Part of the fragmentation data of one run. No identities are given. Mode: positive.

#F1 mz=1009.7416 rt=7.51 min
mass	RelativeIntensity
114.0542	0.23
120.0800	1.00
129.1010	0.44
136.0738	0.44
183.1487	0.30
185.1279	0.21
204.1328	0.24
211.1435	0.29
242.1487	0.25
244.0903	0.60
259.1053	0.23
315.1273	0.35
326.1691	0.60
428.2123	0.21
429.1863	0.20
525.2682	0.24
794.4000	0.32
907.4789	0.39

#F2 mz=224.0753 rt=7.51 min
mass	RelativeIntensity
93.0336	0.04
101.9479	0.04
105.1033	0.03
118.0924	0.04
121.0290	0.12
121.0551	0.05
122.0325	0.04
124.0877	0.04
126.0951	0.04
141.0220	0.05
143.9930	0.04
149.0227	1.00
150.0254	0.16
151.9453	0.04
156.8865	0.05
167.0375	0.04
183.9565	0.04
207.0349	0.03

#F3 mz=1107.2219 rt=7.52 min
mass	RelativeIntensity
101.0694	0.36
120.0798	1.00
129.1010	0.84
136.0746	0.68
138.0535	0.51
168.0680	0.29
185.1254	0.32
201.0898	0.30
201.1196	0.45
237.1241	0.29
240.1293	0.43
326.1711	0.33
499.3152	0.32
616.1787	0.45
652.6553	0.32
676.3462	0.41
1013.0242	0.36
1014.5138	0.29

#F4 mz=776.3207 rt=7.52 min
mass	RelativeIntensity
110.0702	0.08
120.0802	0.16
129.1004	0.16
130.0644	0.06
136.0744	0.23
141.1018	0.09
173.1303	0.08
186.0852	0.06
197.1220	0.06
201.1227	0.07
241.1358	0.06
243.1385	0.06
299.1365	0.14
300.1403	0.06
313.1530	1.00
314.1567	0.25
315.1593	0.06
475.1695	0.12

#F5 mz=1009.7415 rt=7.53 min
mass	RelativeIntensity
120.0790	1.00
129.1013	0.41
136.0744	0.63
157.1321	0.24
183.1472	0.20
200.1003	0.19
201.1219	0.19
204.1333	0.17
216.0949	0.17
217.0618	0.20
242.1463	0.25
244.0914	0.37
314.1130	0.28
315.1277	0.35
326.1676	0.52
631.3386	0.17
794.4040	0.30
907.4866	0.20

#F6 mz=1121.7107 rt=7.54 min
mass	RelativeIntensity
120.0799	1.00
129.1016	0.37
136.0750	0.61
173.0741	0.26
204.1332	0.48
211.1432	0.29
244.0922	0.44
314.1161	0.30
315.1279	0.38
326.1698	0.85
327.1747	0.32
429.1959	0.26
525.2659	0.40
794.4058	0.53
907.4807	0.38
908.4770	0.28
1020.5716	0.30
1021.5647	0.26

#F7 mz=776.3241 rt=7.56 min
mass	RelativeIntensity
102.0527	0.13
110.0699	0.17
111.0885	0.12
120.0801	0.31
129.1016	0.59
136.0745	0.39
171.1100	0.14
173.0897	0.14
183.1475	0.15
185.0918	0.16
195.1122	0.12
200.1015	0.14
230.1150	0.12
240.1320	0.19
299.1351	0.33
313.1541	1.00
314.1550	0.28
475.1697	0.14

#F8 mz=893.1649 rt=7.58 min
mass	RelativeIntensity
101.0701	0.18
104.0514	0.23
110.0705	0.25
120.0793	0.66
129.1010	1.00
136.0737	0.47
155.0797	0.19
159.0885	0.44
185.0916	0.18
199.1786	0.20
201.1228	0.24
216.0949	0.22
226.1175	0.22
240.1363	0.22
286.1372	0.17
616.1755	0.19
718.4039	0.31
718.9028	0.34

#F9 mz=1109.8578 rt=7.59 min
mass	RelativeIntensity
110.0708	0.26
120.0795	0.52
129.1004	1.00
130.0622	0.26
136.0749	0.65
159.0884	0.24
200.1039	0.31
200.1382	0.28
228.1325	0.29
230.1135	0.29
240.1341	0.36
257.1221	0.31
271.1375	0.32
329.1448	0.36
343.1667	0.23
616.1757	0.27
651.9998	0.25
785.0725	0.25

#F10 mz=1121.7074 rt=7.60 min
mass	RelativeIntensity
101.0681	0.33
120.0802	0.76
129.1011	0.79
136.0750	0.88
159.0900	0.38
173.0732	0.36
183.1467	0.45
204.0849	0.51
204.1328	0.49
229.1171	0.35
314.1153	0.48
315.1253	0.37
326.1697	1.00
344.1999	0.55
454.2280	0.51
794.4010	0.55
795.4048	0.35
1091.6089	0.37

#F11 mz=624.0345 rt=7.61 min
mass	RelativeIntensity
393.9701	0.03
455.9863	0.03
475.9908	0.03
477.9868	0.05
540.0053	0.13
558.0162	0.04
622.0294	1.00

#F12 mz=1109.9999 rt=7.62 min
mass	RelativeIntensity
101.0708	0.33
110.0722	0.36
120.0818	0.43
129.1014	1.00
136.0739	0.25
159.0895	0.52
200.1018	0.39
204.0826	0.30
235.1133	0.27
257.1227	0.30
271.1404	0.30
288.1291	0.26
311.1357	0.34
314.1420	0.25
327.1644	0.34
329.1427	0.36
329.1794	0.33
342.1756	0.35

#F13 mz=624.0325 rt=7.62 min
mass	RelativeIntensity
393.9676	0.04
455.9853	0.03
475.9919	0.03
477.9875	0.06
540.0054	0.13
558.0166	0.04
622.0292	1.00
624.0325	0.03

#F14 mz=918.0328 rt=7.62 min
mass	RelativeIntensity
110.0693	0.44
120.0787	0.79
129.1013	0.68
133.0596	0.18
136.0743	1.00
159.0901	0.57
169.1322	0.22
173.1247	0.20
183.1103	0.17
200.0997	0.21
213.0819	0.24
215.1364	0.29
244.0909	0.30
284.1918	0.23
286.1357	0.20
315.1263	0.28
326.1677	0.21
794.3982	0.25

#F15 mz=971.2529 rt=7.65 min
mass	RelativeIntensity
110.0722	0.31
120.0801	0.77
129.1001	1.00
136.0764	0.55
159.0902	0.60
200.1021	0.93
200.1379	0.28
201.1168	0.43
215.1346	0.26
226.1180	0.26
257.1212	0.30
271.1365	0.44
342.1526	0.35
369.1757	0.28
609.6741	0.28
652.3412	0.44
675.6859	0.31
676.3514	0.28

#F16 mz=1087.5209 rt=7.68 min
mass	RelativeIntensity
120.0788	0.65
129.0639	0.30
129.1011	1.00
136.0767	0.71
138.0542	0.47
168.0649	0.43
186.1210	0.31
204.0858	0.62
216.0968	0.44
219.1487	0.31
228.1319	0.31
243.1638	0.31
358.2101	0.31
366.1417	0.50
470.2259	0.35
716.9340	0.34
823.5180	0.36
889.5047	0.32

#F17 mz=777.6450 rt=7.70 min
mass	RelativeIntensity
120.0795	0.57
121.0819	0.22
129.1006	1.00
136.0735	0.39
143.1159	0.33
155.0772	0.18
159.0905	0.68
169.0960	0.20
186.1247	0.31
201.1230	0.25
213.0908	0.19
215.1376	0.26
217.1316	0.21
227.1058	0.24
228.1328	0.18
239.1465	0.18
244.1297	0.18
313.1537	0.46

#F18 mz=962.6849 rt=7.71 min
mass	RelativeIntensity
110.0703	0.46
120.0802	1.00
121.0827	0.26
129.1014	0.85
136.0741	0.60
157.0938	0.29
159.0880	0.56
169.0960	0.44
169.1312	0.25
173.1271	0.29
185.1236	0.30
200.1036	0.30
201.1239	0.34
204.0840	0.37
284.1238	0.26
311.1640	0.27
343.1586	0.26
427.2226	0.25

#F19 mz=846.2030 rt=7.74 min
mass	RelativeIntensity
120.0792	1.00
129.1007	0.80
136.0738	0.78
159.0897	0.71
183.1476	0.36
185.0944	0.29
186.1243	0.30
201.1211	0.41
216.0999	0.41
226.1171	0.35
228.1319	0.40
229.1183	0.28
240.1319	0.29
242.1850	0.28
243.1381	0.31
254.1469	0.29
343.1571	0.30
486.2195	0.29

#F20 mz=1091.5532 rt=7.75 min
mass	RelativeIntensity
101.0702	0.42
120.0791	0.85
129.1004	0.84
143.1153	0.38
155.0780	0.53
200.1007	1.00
200.1379	0.46
240.1350	0.43
244.0886	0.42
257.1215	0.53
271.1391	0.39
357.1748	0.45
399.1986	0.55
498.2712	0.43
676.0190	0.44
755.7153	0.49
785.0878	0.42
912.9841	0.40

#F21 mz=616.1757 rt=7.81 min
mass	RelativeIntensity
239.2133	0.02
273.0215	0.01
300.8435	0.01
368.8691	0.02
380.1287	0.02
436.0714	0.02
437.1931	0.01
498.1478	0.05
536.6758	0.01
540.0088	0.02
543.1461	0.02
555.1702	0.02
557.1641	0.27
558.1650	0.12
559.1693	0.03
598.1715	0.02
614.1794	0.05
616.1754	1.00

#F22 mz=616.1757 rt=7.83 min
mass	RelativeIntensity
119.0838	0.03
129.1006	0.04
129.1426	0.02
182.0472	0.02
471.1297	0.02
498.1487	0.03
501.2725	0.02
543.1409	0.03
544.1497	0.02
555.1667	0.03
556.1670	0.03
557.1635	0.42
558.1658	0.17
559.1650	0.03
559.2854	0.03
601.1616	0.02
614.1727	0.08
616.1755	1.00

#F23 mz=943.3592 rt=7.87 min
mass	RelativeIntensity
120.0800	1.00
129.1007	0.55
136.0757	0.18
138.0537	0.29
159.0890	0.31
168.0658	0.23
171.1115	0.19
185.0889	0.21
185.1272	0.18
201.1223	0.22
204.0840	0.25
215.1396	0.26
216.0969	0.19
259.1063	0.28
366.1397	0.29
477.2400	0.20
772.9874	0.19
823.5069	0.18

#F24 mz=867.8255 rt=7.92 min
mass	RelativeIntensity
110.0707	0.24
120.0801	0.61
129.0652	0.24
129.1012	1.00
130.0639	0.20
130.0839	0.20
136.0739	0.53
138.0544	0.29
159.0895	0.74
185.0918	0.23
187.1059	0.28
189.0910	0.22
197.1246	0.22
201.1209	0.42
215.1369	0.32
228.1328	0.37
240.1293	0.31
245.0796	0.19

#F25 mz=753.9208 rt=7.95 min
mass	RelativeIntensity
101.0721	0.25
110.0703	0.46
120.0790	0.54
129.1014	1.00
130.0669	0.22
136.0756	0.62
159.0901	0.34
186.1220	0.36
197.1265	0.24
215.1392	0.32
240.1313	0.22
314.1497	0.20
345.1760	0.20
351.2060	0.22
480.2145	0.21
507.2755	0.20
677.3301	0.20
713.4033	0.20

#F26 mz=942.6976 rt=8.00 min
mass	RelativeIntensity
102.0544	0.31
103.0516	0.28
120.0798	1.00
129.1001	0.78
130.0490	0.28
136.0739	0.28
173.1260	0.38
187.0724	0.27
199.0691	0.37
199.1803	0.28
207.1123	0.27
216.0969	0.63
242.1470	0.41
243.1352	0.31
286.1404	0.38
316.1087	0.37
716.4426	0.34
716.9421	0.30

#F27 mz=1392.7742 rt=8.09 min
mass	RelativeIntensity
120.0799	0.31
126.0542	0.17
127.0377	0.16
136.0730	0.15
138.0540	1.00
139.0575	0.24
168.0654	0.32
186.0740	0.32
204.0846	0.82
263.0810	0.16
272.1226	0.12
366.1386	0.49
528.1973	0.15
1357.4962	0.11
1369.9108	0.12
1385.8098	0.13
1390.7957	0.12
1392.7822	0.12

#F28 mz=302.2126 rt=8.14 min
mass	RelativeIntensity
96.0839	0.09
105.1135	0.08
121.0987	0.12
126.9697	0.08
198.2191	0.41
210.2211	0.08
222.1073	0.08
247.2426	0.08
252.2666	0.55
253.2685	0.26
256.2121	0.17
264.2673	0.40
265.2690	0.24
276.0022	0.08
282.2766	1.00
283.2809	0.40
284.2861	0.09
302.2142	0.12

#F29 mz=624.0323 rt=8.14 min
mass	RelativeIntensity
455.9844	0.03
475.9926	0.04
477.9874	0.05
540.0043	0.13
558.0160	0.04
622.0290	1.00

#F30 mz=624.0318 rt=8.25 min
mass	RelativeIntensity
393.9691	0.03
413.9764	0.03
455.9862	0.03
475.9936	0.03
477.9884	0.05
540.0051	0.15
558.0168	0.05
622.0291	1.00
624.0322	0.03

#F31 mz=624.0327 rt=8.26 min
mass	RelativeIntensity
393.9691	0.04
455.9866	0.03
475.9902	0.03
477.9864	0.06
540.0031	0.12
558.0162	0.04
622.0287	1.00

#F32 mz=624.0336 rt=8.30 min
mass	RelativeIntensity
477.9884	0.05
540.0047	0.13
558.0170	0.04
622.0292	1.00

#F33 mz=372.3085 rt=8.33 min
mass	RelativeIntensity
109.0995	0.09
112.0875	0.09
116.9717	0.09
131.0802	0.09
142.1858	0.09
144.1039	0.18
171.1177	0.10
211.2019	0.27
229.2140	0.11
229.9248	0.10
240.0973	0.09
274.8046	0.09
275.0650	0.10
287.0988	0.09
291.1074	0.09
313.2373	0.18
319.9955	0.10
372.3096	1.00

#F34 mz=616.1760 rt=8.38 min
mass	RelativeIntensity
123.0447	0.09
149.1380	0.08
184.0743	0.13
189.1229	0.09
199.1513	0.09
200.9937	0.09
206.0664	0.12
234.1063	0.08
277.0169	0.08
300.9980	0.12
311.1428	0.08
313.1502	0.20
469.1929	0.08
539.9962	0.09
553.3354	0.08
557.1609	0.47
601.1861	0.09
616.1735	1.00

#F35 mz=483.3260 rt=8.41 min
mass	RelativeIntensity
92.0259	0.07
104.1051	0.24
112.0517	0.07
125.0004	0.10
157.1172	0.06
175.1483	0.10
184.0717	1.00
185.0749	0.06
186.0735	0.06
258.1064	0.09
258.9651	0.06
265.9177	0.06
282.9040	0.07
299.2967	0.06
308.2794	0.07
339.2797	0.13
373.8951	0.06
464.3057	0.06

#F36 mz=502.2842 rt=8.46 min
mass	RelativeIntensity
93.0687	0.13
105.0689	0.28
121.0986	0.13
131.0829	0.13
133.0995	0.10
145.0977	0.10
147.1189	0.15
157.0982	0.10
184.0654	0.13
194.9969	0.11
198.0490	0.12
203.1754	0.13
330.2714	0.42
331.2744	0.20
361.2632	1.00
362.2708	0.14
457.2213	0.32
458.2208	0.11

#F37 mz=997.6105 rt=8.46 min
mass	RelativeIntensity
104.1052	0.14
129.0992	0.03
184.0690	0.29
483.2360	0.04
502.3238	0.05
520.3297	1.00
521.3351	0.34
522.3375	0.07

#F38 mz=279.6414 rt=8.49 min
mass	RelativeIntensity
98.9773	0.21
104.1035	0.60
105.1073	0.14
112.9877	0.50
118.9182	0.81
124.9981	0.47
130.9984	0.14
135.9177	0.15
136.9275	1.00
154.9368	0.16
162.9435	0.90
166.0580	0.28
180.9539	0.29
181.9579	0.16
184.0701	0.87
192.9521	0.29
210.9642	0.31
216.9693	0.14

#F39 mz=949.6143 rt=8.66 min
mass	RelativeIntensity
104.1049	0.09
184.0706	0.22
478.3230	0.05
496.3329	1.00
497.3357	0.28
498.3392	0.04

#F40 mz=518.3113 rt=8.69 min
mass	RelativeIntensity
104.1043	0.41
124.9963	0.03
146.9776	0.26
184.0687	0.47
313.2665	0.23
314.2689	0.04
415.2125	0.03
459.2386	1.00
460.2410	0.21
461.2448	0.04
478.3172	0.03
518.3116	0.11

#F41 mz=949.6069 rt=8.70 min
mass	RelativeIntensity
104.1039	0.12
184.0685	0.25
478.3169	0.07
496.3293	1.00
497.3323	0.24
498.3342	0.06

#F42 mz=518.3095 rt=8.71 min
mass	RelativeIntensity
104.1041	0.36
146.9772	0.22
184.0680	0.29
313.2654	0.22
314.2684	0.06
415.2134	0.03
459.2367	1.00
460.2393	0.21
461.2404	0.04
478.3183	0.03
518.3082	0.14

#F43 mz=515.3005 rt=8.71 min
mass	RelativeIntensity
104.1038	0.32
146.9775	0.22
162.9411	0.05
184.0673	0.08
313.2649	0.25
314.2691	0.03
415.2107	0.03
459.2368	1.00
460.2399	0.09
478.3155	0.10

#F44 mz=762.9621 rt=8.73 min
mass	RelativeIntensity
104.1042	1.00
110.0696	0.12
120.0758	0.11
129.0956	0.12
184.0679	0.42
359.1699	0.11
459.2361	0.52
460.2378	0.31
478.3140	0.42
479.3190	0.11
485.7671	0.14
486.2701	0.12
496.3279	0.26
497.3291	0.13
515.2990	0.51
515.8024	0.22
518.3072	0.69
762.9587	0.13

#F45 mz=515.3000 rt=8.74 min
mass	RelativeIntensity
104.1039	0.47
124.9966	0.03
146.9773	0.25
162.9408	0.07
180.9520	0.03
184.0688	0.04
313.2640	0.29
314.2664	0.03
415.2091	0.05
459.2357	1.00
460.2391	0.11
478.2458	0.05
478.3169	0.10

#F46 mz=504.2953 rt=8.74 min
mass	RelativeIntensity
104.1031	0.17
107.0820	0.11
119.0809	0.09
124.9955	0.09
131.0781	0.09
184.0685	0.43
198.0462	0.09
240.0927	0.10
271.2356	0.09
313.2633	0.09
332.2820	0.45
335.2485	0.09
363.2785	1.00
364.2833	0.23
365.2835	0.09
459.2443	0.08
478.3129	0.10
496.3266	0.11

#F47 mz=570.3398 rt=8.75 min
mass	RelativeIntensity
104.1042	0.19
124.9948	0.04
166.0579	0.03
184.0681	1.00
185.0694	0.05
258.1012	0.05
311.2284	0.04
313.2632	0.05
387.2771	0.04
552.3320	0.06
568.3265	0.03
570.3373	0.15

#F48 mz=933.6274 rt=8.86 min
mass	RelativeIntensity
104.1060	0.18
136.0747	0.03
184.0720	0.27
438.2977	0.08
478.3274	0.07
496.3381	1.00
497.3416	0.29
498.3455	0.06

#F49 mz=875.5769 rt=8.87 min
mass	RelativeIntensity
120.0771	0.03
129.0990	0.07
136.0740	0.04
155.0101	0.04
266.2799	0.28
267.2808	0.07
284.2897	0.15
364.2570	0.05
365.2616	0.03
395.2480	0.04
420.2796	0.17
421.2846	0.04
438.2923	1.00
439.2950	0.23
440.2973	0.04

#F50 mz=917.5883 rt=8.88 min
mass	RelativeIntensity
104.1046	0.11
120.0784	0.15
129.0982	0.19
136.0725	0.12
159.0856	0.12
216.0633	0.10
230.1148	0.11
266.2805	0.16
284.2923	0.13
308.2915	0.17
339.2822	1.00
340.2867	0.22
438.2902	0.91
462.2932	0.26
480.3040	0.82
481.3087	0.14
482.3524	0.22
522.3336	0.13

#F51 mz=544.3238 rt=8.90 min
mass	RelativeIntensity
104.1036	0.44
124.9956	0.06
146.9766	0.26
184.0677	0.87
185.0730	0.04
339.2808	0.16
363.2775	0.06
485.2518	1.00
486.2541	0.27
487.2502	0.06
504.3320	0.05
528.3279	0.04
544.3226	0.17

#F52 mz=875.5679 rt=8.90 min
mass	RelativeIntensity
104.1025	0.06
116.0679	0.05
120.0782	0.06
129.0973	0.06
155.0051	0.06
159.0875	0.10
217.0784	0.05
266.2756	0.28
267.2785	0.06
284.2881	0.15
285.2914	0.13
364.2507	0.09
420.2782	0.20
421.2758	0.06
438.2870	1.00
439.2907	0.17
485.2534	0.07
522.3414	0.08

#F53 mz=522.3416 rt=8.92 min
mass	RelativeIntensity
104.1037	0.16
124.9953	0.07
184.0680	1.00
185.0704	0.05
339.2786	0.03
504.3301	0.03
522.3401	0.15

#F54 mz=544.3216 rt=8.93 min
mass	RelativeIntensity
104.1031	0.31
146.9764	0.24
166.0551	0.03
184.0670	0.62
339.2770	0.21
340.2827	0.05
441.2215	0.03
485.2487	1.00
486.2518	0.33
487.2512	0.05
544.3202	0.13

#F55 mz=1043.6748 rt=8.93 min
mass	RelativeIntensity
104.1030	0.21
184.0660	0.30
185.0693	0.03
496.3258	0.03
504.3276	0.07
518.3050	0.05
522.3390	1.00
523.3438	0.30
524.3448	0.08
544.3197	0.09
545.3259	0.04
1043.6757	0.13

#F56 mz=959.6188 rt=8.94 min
mass	RelativeIntensity
104.1029	0.13
120.0765	0.05
121.0823	0.04
136.0695	0.03
169.1295	0.03
184.0677	0.34
201.1194	0.04
258.0988	0.03
340.2837	0.05
438.2791	0.04
480.3263	0.08
504.3300	0.09
505.3295	0.04
518.3080	0.04
522.3384	1.00
523.3427	0.38
524.3463	0.11
544.3359	0.03

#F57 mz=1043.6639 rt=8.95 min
mass	RelativeIntensity
104.1019	0.18
129.0969	0.05
184.0653	0.34
185.0696	0.04
485.2426	0.03
504.3246	0.07
522.3348	1.00
523.3378	0.30
524.3414	0.07
544.3187	0.06
1043.6616	0.10

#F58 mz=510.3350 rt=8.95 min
mass	RelativeIntensity
104.1027	0.12
124.9935	0.05
166.0547	0.04
173.0127	0.04
181.0191	0.03
184.0656	1.00
185.0690	0.09
258.0963	0.07
327.2747	0.06
337.2592	0.15
338.2664	0.03
510.3361	0.17

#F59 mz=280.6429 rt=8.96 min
mass	RelativeIntensity
104.1040	0.41
118.9154	0.42
121.0264	0.15
121.0964	0.29
124.9894	0.18
135.9220	0.16
136.9247	1.00
139.0259	0.31
149.0168	0.22
154.9350	0.22
156.8797	0.30
162.9371	0.41
172.9450	0.19
180.9489	0.26
184.0647	0.49
185.0673	0.15
192.9461	0.18
196.0562	0.17

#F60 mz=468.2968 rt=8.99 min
mass	RelativeIntensity
98.9794	0.06
109.0939	0.07
112.9963	0.06
130.0882	0.08
155.0096	0.07
173.0152	0.19
190.9881	0.06
201.8129	0.06
216.0529	0.06
232.9807	0.06
292.9189	0.08
296.2880	0.29
297.3035	0.10
327.2811	1.00
327.3458	0.06
328.2839	0.24
329.2880	0.06
394.1697	0.07

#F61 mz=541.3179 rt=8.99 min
mass	RelativeIntensity
92.8746	0.05
95.0885	0.06
104.1041	0.29
129.0971	0.06
146.9780	0.22
184.0670	0.15
265.2462	0.05
295.1788	0.06
317.8981	0.06
339.2830	0.14
340.2830	0.05
441.2259	0.08
442.2403	0.06
475.1989	0.07
485.2523	1.00
485.3640	0.06
486.2584	0.11
504.3388	0.08

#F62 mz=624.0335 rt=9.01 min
mass	RelativeIntensity
393.9683	0.04
475.9922	0.04
477.9885	0.05
540.0058	0.14
558.0140	0.06
622.0290	1.00

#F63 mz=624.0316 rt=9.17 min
mass	RelativeIntensity
393.9679	0.04
455.9842	0.03
475.9908	0.03
477.9868	0.06
540.0049	0.12
558.0148	0.05
622.0286	1.00

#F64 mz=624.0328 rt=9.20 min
mass	RelativeIntensity
393.9683	0.05
455.9839	0.03
475.9927	0.04
477.9874	0.06
540.0048	0.15
558.0157	0.05
622.0288	1.00
624.0325	0.04

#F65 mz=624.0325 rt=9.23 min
mass	RelativeIntensity
393.9690	0.04
455.9845	0.04
475.9932	0.03
477.9887	0.07
540.0052	0.14
558.0157	0.05
622.0289	1.00

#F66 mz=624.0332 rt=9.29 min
mass	RelativeIntensity
393.9696	0.04
475.9916	0.04
477.9882	0.05
540.0044	0.12
558.0183	0.04
622.0289	1.00

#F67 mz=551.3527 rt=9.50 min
mass	RelativeIntensity
104.1059	0.12
124.9982	0.05
155.0088	0.08
155.0781	0.08
184.0714	1.00
185.0764	0.10
186.0836	0.07
211.0260	0.05
240.1048	0.05
291.2653	0.06
342.3044	0.05
363.2840	0.05
365.3069	0.05
366.3082	0.06
378.9978	0.06
474.3495	0.06
506.3586	0.10
551.3514	0.52

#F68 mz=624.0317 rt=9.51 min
mass	RelativeIntensity
393.9716	0.04
415.9709	0.03
455.9847	0.04
475.9915	0.04
477.9870	0.07
540.0056	0.15
558.0155	0.04
622.0291	1.00

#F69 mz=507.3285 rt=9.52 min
mass	RelativeIntensity
120.9662	0.10
173.0292	0.08
181.0241	0.09
184.0758	0.14
188.0066	0.08
195.0038	0.27
247.9902	0.08
293.2788	0.08
313.2716	0.13
329.7481	0.08
337.2715	0.20
339.2821	0.11
367.3179	0.44
381.1803	0.13
443.2574	0.10
461.2566	0.15
462.2599	0.13
507.3283	1.00

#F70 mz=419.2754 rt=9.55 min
mass	RelativeIntensity
140.0677	0.06
142.0627	0.09
149.1299	0.06
157.0974	0.06
160.0449	0.14
169.0259	0.06
173.1339	0.07
174.1371	0.08
177.1578	0.07
185.0880	0.07
204.9552	0.06
215.1852	0.08
262.0777	0.07
293.1302	0.13
336.9635	0.08
341.1656	0.07
347.2064	0.07
419.2746	1.00

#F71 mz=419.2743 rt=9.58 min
mass	RelativeIntensity
109.0970	0.07
136.9329	0.07
146.9879	0.07
160.0436	0.08
164.1537	0.07
169.0957	0.07
171.0659	0.07
189.1624	0.15
189.1969	0.07
200.0952	0.07
207.0294	0.07
225.0709	0.07
269.0814	0.07
282.8641	0.07
293.1308	0.08
331.8272	0.07
339.2187	0.08
419.2755	1.00

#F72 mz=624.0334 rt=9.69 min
mass	RelativeIntensity
393.9697	0.04
455.9853	0.03
477.9882	0.05
540.0052	0.14
558.0156	0.05
622.0289	1.00

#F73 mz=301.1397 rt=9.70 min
mass	RelativeIntensity
117.0685	0.38
117.9584	0.50
124.9639	0.32
133.1021	0.33
136.9296	1.00
141.0700	0.24
154.9385	0.38
163.1440	0.25
166.0718	0.24
171.9613	0.23
172.9507	0.23
173.1311	0.29
174.9268	0.22
184.0709	0.25
192.9599	0.29
199.1086	0.33
228.9794	0.23
239.1763	0.30

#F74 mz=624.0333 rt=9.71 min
mass	RelativeIntensity
393.9693	0.04
455.9864	0.03
475.9909	0.04
477.9872	0.05
540.0049	0.12
558.0139	0.04
622.0286	1.00

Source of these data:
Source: Homo sapiens
MS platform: maXis
Method: aqueous extract, maXis
Material: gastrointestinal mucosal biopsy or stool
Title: Human dataset
Accession: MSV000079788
